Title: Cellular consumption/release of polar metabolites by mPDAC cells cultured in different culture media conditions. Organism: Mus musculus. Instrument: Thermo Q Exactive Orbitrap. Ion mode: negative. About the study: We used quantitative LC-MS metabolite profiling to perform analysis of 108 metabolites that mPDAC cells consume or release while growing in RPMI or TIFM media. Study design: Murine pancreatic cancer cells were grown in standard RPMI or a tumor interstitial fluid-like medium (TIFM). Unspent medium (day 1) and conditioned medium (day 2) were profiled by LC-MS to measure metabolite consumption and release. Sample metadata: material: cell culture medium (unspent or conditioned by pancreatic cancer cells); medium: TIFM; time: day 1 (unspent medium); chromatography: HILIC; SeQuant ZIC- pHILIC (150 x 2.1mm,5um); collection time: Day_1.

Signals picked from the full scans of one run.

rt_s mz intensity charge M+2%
596 102.876 2.3e4 - -
596 119.947 2.1e4 - -
597 502.059 1.4e5 - -
597 129.016 1.0e5 - -
597 125.005 1.0e5 - -
597 627.077 9.0e4 - -
597 82.031 5.9e4 - -
597 159.547 3.8e4 - -
597 377.044 3.1e4 - -
597 85.206 2.8e4 - -
597 340.999 2.8e4 - -
597 205.874 2.4e4 - -
597 121.884 2.1e4 - -
599 164.001 1.7e5 - -
599 123.996 8.2e4 - -
599 505.062 6.9e4 - -
599 880.113 6.2e4 - -
599 630.080 5.5e4 - -
599 877.108 5.3e4 - -
599 637.935 4.8e4 - -
599 553.760 4.5e4 - -
599 111.948 4.4e4 - -
599 334.990 4.0e4 - -
599 504.055 3.4e4 - -
599 668.132 3.3e4 - -
599 159.031 2.9e4 - -
599 116.026 2.6e4 - -
599 82.637 2.4e4 - -
599 245.162 2.4e4 - -
599 171.068 2.4e4 - -
599 166.995 2.2e4 - -
599 98.970 2.1e4 - -
599 227.528 2.0e4 - -
600 128.011 1.3e5 - -
600 255.032 1.3e5 - -
600 126.009 1.2e5 - -
600 113.037 9.8e4 - -
600 254.024 9.4e4 - -
600 311.112 8.3e4 - -
600 124.022 6.5e4 - -
600 256.063 5.3e4 - -
600 423.973 5.1e4 - -
600 774.075 4.7e4 - -
600 755.097 4.6e4 - -
600 167.005 4.4e4 - -
600 646.054 3.9e4 - -
600 180.118 3.5e4 - -
600 114.057 3.1e4 - -
600 527.045 2.8e4 - -
600 121.110 2.8e4 - -
600 279.079 2.4e4 - -
600 86.044 2.0e4 - -
601 127.007 1.0e5 - -
601 652.060 3.5e4 - -
601 126.015 3.3e4 - -
601 117.050 3.2e4 - -
601 408.048 2.2e4 - -
601 109.239 2.0e4 - -
602 100.041 9.1e4 - -
602 524.041 6.1e4 - -
602 649.057 4.3e4 - -
602 277.014 3.2e4 - -
602 242.963 2.4e4 - -
602 115.981 2.1e4 - -
603 104.055 3.3e4 - -
603 91.041 3.1e4 - -
603 210.995 3.0e4 - -
603 469.731 2.1e4 - -
605 245.090 1.8e5 - -
605 111.010 7.8e4 - -
605 205.037 7.3e4 - -
605 320.097 7.0e4 - -
605 197.086 6.3e4 - -
605 80.966 5.5e4 - -
605 150.088 5.3e4 - -
605 313.074 5.2e4 - -
605 419.960 3.7e4 - -
605 275.120 3.4e4 - -
605 134.867 3.0e4 - -
605 159.068 3.0e4 - -
605 115.968 2.2e4 - -
606 194.078 2.3e5 - -
606 94.984 1.1e5 - -
606 173.011 8.7e4 - -
606 458.183 6.3e4 - -
606 401.950 5.9e4 - -
606 163.036 5.4e4 - -
606 170.047 4.0e4 - -
606 166.064 3.8e4 - -
606 421.007 3.4e4 - -
606 668.084 3.3e4 2 -
606 323.101 3.2e4 - -
606 546.023 2.7e4 - -
607 274.010 1.5e5 - -
607 301.978 1.1e5 - -
607 305.014 9.7e4 - -
607 132.925 7.6e4 - -
607 115.041 7.2e4 - -
607 144.068 5.3e4 - -
607 258.984 3.3e4 - -
607 168.701 2.8e4 - -
607 404.953 2.8e4 - -
607 309.028 2.7e4 - -
607 324.046 2.5e4 - -
607 310.999 2.4e4 - -
607 187.044 2.1e4 - -
607 116.036 2.0e4 - -
608 369.048 5.7e4 - -
608 238.130 4.5e4 - -
608 177.071 3.4e4 - -
608 229.974 2.7e4 - -
609 378.957 1.3e5 1 -
609 302.975 1.1e5 - -
609 225.101 4.5e4 - -
609 144.031 2.8e4 - -
609 164.985 2.7e4 - -
609 181.047 2.5e4 - -
611 76.032 2.1e5 - -
611 313.934 1.0e5 - -
611 252.886 7.4e4 - -
611 292.894 3.1e4 - -
611 453.931 3.1e4 - -
611 447.026 2.5e4 - -
611 75.070 2.1e4 - -
612 272.885 5.2e4 - -
612 236.955 4.3e4 - -
612 292.061 2.5e4 - -
613 174.956 2.3e5 - -
613 270.105 1.4e5 - -
613 116.930 1.2e5 - -
613 310.905 8.9e4 - -
613 233.926 8.1e4 - -
613 288.911 6.6e4 - -
613 140.920 3.4e4 - -
613 242.963 3.2e4 - -
613 277.967 2.6e4 - -
613 357.942 2.5e4 - -
614 286.914 1.3e5 - -
614 319.030 1.1e5 - -
614 247.992 1.0e5 - -
614 355.981 9.6e4 - -
614 209.936 8.7e4 - -
614 254.884 7.7e4 - -
614 265.085 7.6e4 - -
614 225.112 4.7e4 - -
614 138.060 4.7e4 - -
614 280.009 4.2e4 - -
614 234.923 4.0e4 - -
614 91.031 3.8e4 - -
614 175.063 3.8e4 - -
614 411.093 3.7e4 - -
614 269.966 3.0e4 - -
614 336.901 3.0e4 - -
614 122.969 2.7e4 - -
614 287.914 2.4e4 - -
614 283.109 2.1e4 - -
615 282.012 2.2e5 1 -
615 316.113 1.6e5 - -
615 358.991 1.4e5 - -
615 283.010 1.1e5 - -
615 279.002 1.1e5 - -
615 280.000 8.1e4 - -
615 188.094 6.1e4 - -
615 185.024 6.1e4 - -
615 254.044 5.7e4 - -
615 284.140 5.4e4 - -
615 217.085 5.3e4 - -
615 169.100 5.2e4 - -
615 293.131 5.1e4 - -
615 195.907 4.7e4 - -
615 290.121 3.9e4 - -
615 137.988 3.7e4 - -
615 80.917 3.6e4 - -
615 182.014 3.3e4 - -
615 170.014 3.3e4 - -
615 166.959 3.1e4 - -
615 142.918 3.0e4 - -
616 249.999 7.2e4 - -
616 237.007 6.3e4 - -
616 200.025 4.9e4 - -
616 258.923 4.5e4 - -
616 156.068 2.8e4 - -
616 165.060 2.0e4 - -
618 150.024 2.1e5 - -
618 219.067 1.6e5 - -
618 208.085 1.1e5 - -
618 203.035 8.0e4 - -
618 326.030 6.2e4 - -
618 362.931 6.1e4 - -
618 334.102 5.7e4 - -
618 354.084 5.3e4 - -
618 125.901 4.2e4 - -
618 109.050 4.1e4 - -
618 267.941 3.5e4 - -
619 317.098 1.6e5 - -
619 146.066 1.3e5 - -
619 397.992 1.1e5 - -
619 291.051 1.0e5 - -
619 219.040 9.7e4 - -
619 284.953 8.8e4 - -
